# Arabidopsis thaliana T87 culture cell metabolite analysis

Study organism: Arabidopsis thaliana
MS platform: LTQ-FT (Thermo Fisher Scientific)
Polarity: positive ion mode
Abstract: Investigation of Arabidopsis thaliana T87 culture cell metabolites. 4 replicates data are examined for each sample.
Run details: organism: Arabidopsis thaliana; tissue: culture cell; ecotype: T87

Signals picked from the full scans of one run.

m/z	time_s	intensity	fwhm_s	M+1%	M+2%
578.134	413	2.1e4	6	-	-
294.263	414	3.6e4	11	-	-
234.020	415	1.5e4	13	-	-
685.241	416	2.8e4	5	-	-
266.232	416	2.4e4	5	-	-
722.216	417	3.0e4	7	-	-
1059.377	418	3.7e4	5	-	-
361.154	418	3.1e4	14	-	-
261.102	418	2.1e4	5	-	-
271.567	418	1.5e4	6	-	-
1047.303	419	4.0e4	6	-	-
1227.367	419	3.7e4	10	-	-
885.248	419	2.8e4	6	-	-
263.016	419	2.7e4	10	-	-
770.154	419	2.5e4	7	-	-
869.276	419	2.2e4	7	-	-
242.087	420	2.7e4	8	-	-
610.202	420	2.7e4	10	-	-
708.226	420	2.1e4	9	-	-
365.106	421	3.3e4	9	-	-
723.175	421	1.4e4	11	-	-
523.195	421	1.0e4	5	-	-
381.074	422	2.4e4	13	-	-
360.154	422	2.4e4	5	-	-
249.207	423	3.6e4	10	-	-
361.154	425	3.8e4	5	-	-
1027.379	426	3.7e4	10	-	-
242.077	426	2.3e4	5	-	-
223.475	430	2.7e4	14	-	-
307.079	430	2.6e4	8	-	-
270.097	432	3.0e4	6	-	-
324.238	436	2.0e4	5	-	-
346.047	437	3.6e4	6	-	-
307.588	437	2.2e4	12	-	-
325.104	438	3.1e4	5	-	-
650.220	439	2.2e4	10	-	-
613.161	439	3.2e4	8	-	-
652.212	439	2.3e4	8	-	-
308.097	441	2.2e4	10	-	-
309.087	442	2.0e4	6	-	-
765.127	442	1.7e4	14	-	-
223.476	442	1.7e4	6	-	-
360.154	444	1.3e4	24	-	-
266.232	445	2.8e4	10	-	-
252.217	446	1.8e4	16	-	-
346.047	447	2.1e4	13	-	-
309.090	448	8.6e3	12	-	-
361.154	449	1.6e4	15	-	-
295.267	450	1.5e4	14	-	-
589.070	450	1.3e4	14	-	-
381.074	453	1.6e4	27	-	-
271.188	453	1.1e4	12	-	-
707.223	456	2.0e4	31	-	-
573.098	456	1.1e4	12	-	-
391.285	458	9.2e3	9	-	-
365.106	459	3.4e4	36	-	-
702.267	459	2.5e4	29	-	-
360.145	459	1.9e4	58	-	-
252.217	459	1.6e4	6	-	-
382.083	459	1.3e4	31	-	-
346.047	459	1.0e4	8	-	-
723.197	460	1.9e4	24	-	-
266.234	460	1.6e4	7	-	-
294.267	461	8.1e3	7	-	-
383.078	461	6.8e3	7	-	-
249.207	463	1.5e4	5	-	-
915.215	463	9.5e3	11	-	-
361.154	465	1.6e4	26	-	-
263.016	466	8.0e3	18	-	-
365.100	468	8.1e3	14	-	-
252.216	469	1.6e4	6	-	-
308.091	471	3.4e4	25	-	-
543.134	472	7.8e3	12	-	-
207.159	474	9.1e3	16	-	-
391.284	475	9.1e3	42	-	-
515.093	475	8.1e3	13	-	-
252.217	477	2.3e4	16	-	-
295.267	477	1.0e4	19	-	-
263.016	477	5.7e3	9	-	-
381.084	477	5.0e3	12	-	-
613.160	478	5.0e3	7	-	-
250.209	484	9.2e3	20	-	-
224.185	487	9.3e3	40	-	-
266.232	490	3.6e4	22	-	-
287.162	490	1.2e4	24	-	-
361.154	491	9.2e3	22	-	-
522.203	491	6.6e3	10	-	-
391.285	494	8.5e3	9	-	-
271.188	496	1.2e4	23	-	-
953.411	498	8.4e3	5	-	-
702.267	501	7.7e3	13	-	-
271.189	502	5.8e3	7	-	-
295.267	503	1.1e4	11	-	-
207.159	503	9.9e3	11	-	-
287.162	504	1.1e4	5	-	-
250.209	505	1.1e4	10	-	-
391.284	507	7.3e3	14	-	-
252.217	509	2.1e4	27	-	-
207.159	509	8.9e3	8	-	-
223.476	509	5.9e3	9	-	-
